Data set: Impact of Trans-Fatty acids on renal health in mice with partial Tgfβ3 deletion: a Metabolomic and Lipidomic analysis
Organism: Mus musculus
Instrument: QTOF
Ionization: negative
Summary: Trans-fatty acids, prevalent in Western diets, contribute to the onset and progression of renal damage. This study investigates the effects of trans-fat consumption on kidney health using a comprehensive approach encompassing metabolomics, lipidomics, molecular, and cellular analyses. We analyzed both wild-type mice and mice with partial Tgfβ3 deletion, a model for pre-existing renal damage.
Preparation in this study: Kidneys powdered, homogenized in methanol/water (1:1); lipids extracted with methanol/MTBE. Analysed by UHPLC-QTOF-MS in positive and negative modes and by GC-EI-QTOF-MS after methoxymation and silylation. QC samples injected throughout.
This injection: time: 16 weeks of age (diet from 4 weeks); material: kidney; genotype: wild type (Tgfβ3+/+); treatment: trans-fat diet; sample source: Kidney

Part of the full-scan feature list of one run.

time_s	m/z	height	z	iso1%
53	227.072	1.5e3	-	-
53	253.005	1.3e3	-	-
53	166.920	1.3e3	-	-
53	329.233	1.2e3	-	-
53	136.863	1.2e3	-	-
53	370.089	1.1e3	-	-
53	403.980	9.8e2	-	-
53	327.133	9.5e2	-	-
53	319.094	8.5e2	-	-
53	211.134	8.3e2	-	-
54	401.018	2.2e3	-	-
54	342.004	1.7e3	-	-
54	402.025	1.7e3	-	-
54	243.027	1.4e3	-	-
54	219.897	1.4e3	-	-
54	274.992	1.2e3	-	-
54	120.960	1.2e3	-	-
54	218.906	1.2e3	-	-
54	260.995	1.1e3	-	-
54	254.986	1.0e3	-	-
54	211.078	1.0e3	-	-
54	208.929	9.5e2	-	-
54	156.997	9.4e2	-	-
54	263.095	8.7e2	-	-
55	465.979	3.2e3	1	35
55	267.114	2.8e3	-	-
55	288.970	2.5e3	-	-
55	399.921	2.4e3	-	-
55	136.910	2.2e3	-	-
55	260.976	2.1e3	-	-
55	217.899	2.0e3	-	-
55	303.946	1.9e3	-	-
55	227.927	1.7e3	-	-
55	331.979	1.6e3	-	-
55	236.972	1.5e3	-	-
55	371.957	1.5e3	-	-
55	183.938	1.4e3	-	-
55	317.926	1.3e3	-	-
55	234.976	1.0e3	-	-
55	293.916	9.5e2	-	-
55	290.968	9.4e2	-	-
55	539.999	9.2e2	-	-
55	92.902	9.2e2	-	-
56	92.921	2.6e3	-	-
56	218.983	2.0e3	-	-
56	166.995	1.4e3	-	-
56	281.142	1.0e3	-	-
56	102.934	8.8e2	-	-
57	209.155	1.0e3	-	-
57	176.979	1.0e3	-	-
57	283.068	8.9e2	-	-
58	377.200	9.2e2	-	-
58	325.084	8.4e2	-	-
59	152.979	2.1e3	-	-
59	1047.936	1.2e3	-	-
60	293.987	1.9e3	-	-
60	154.992	1.8e3	-	-
60	460.003	1.7e3	-	-
60	256.934	1.4e3	-	-
61	108.989	2.6e3	-	-
61	381.987	2.1e3	-	-
61	303.030	2.0e3	-	-
61	459.203	9.5e2	-	-
62	558.120	2.7e3	1	37
62	123.005	1.5e3	-	-
62	129.880	1.0e3	-	-
62	348.096	9.7e2	-	-
63	221.154	2.0e3	-	-
63	236.104	1.8e3	-	-
63	551.086	1.1e3	-	-
63	221.972	9.7e2	-	-
63	220.147	9.0e2	-	-
64	344.154	1.8e3	-	-
64	195.139	1.1e3	-	-
64	310.986	1.0e3	-	-
64	294.180	1.0e3	-	-
64	311.963	9.5e2	-	-
65	310.965	1.5e3	-	-
66	265.972	2.0e3	-	-
67	229.011	1.9e3	-	-
67	235.926	1.8e3	-	-
67	365.164	1.7e3	-	-
68	180.900	1.5e3	-	-
68	90.905	1.5e3	-	-
68	357.984	9.7e2	-	-
68	369.012	9.2e2	-	-
69	225.004	1.1e3	-	-
70	456.009	9.4e2	-	-
70	176.953	9.0e2	-	-
71	311.223	9.6e2	-	-
71	386.984	9.4e2	-	-
71	393.114	9.0e2	-	-
71	404.049	8.9e2	-	-
72	255.942	1.0e3	-	-
72	249.153	1.0e3	-	-
73	387.286	1.8e3	-	-
74	283.137	2.7e3	-	-
74	330.031	2.5e3	-	-
74	292.986	9.8e2	-	-
75	256.012	1.3e3	-	-
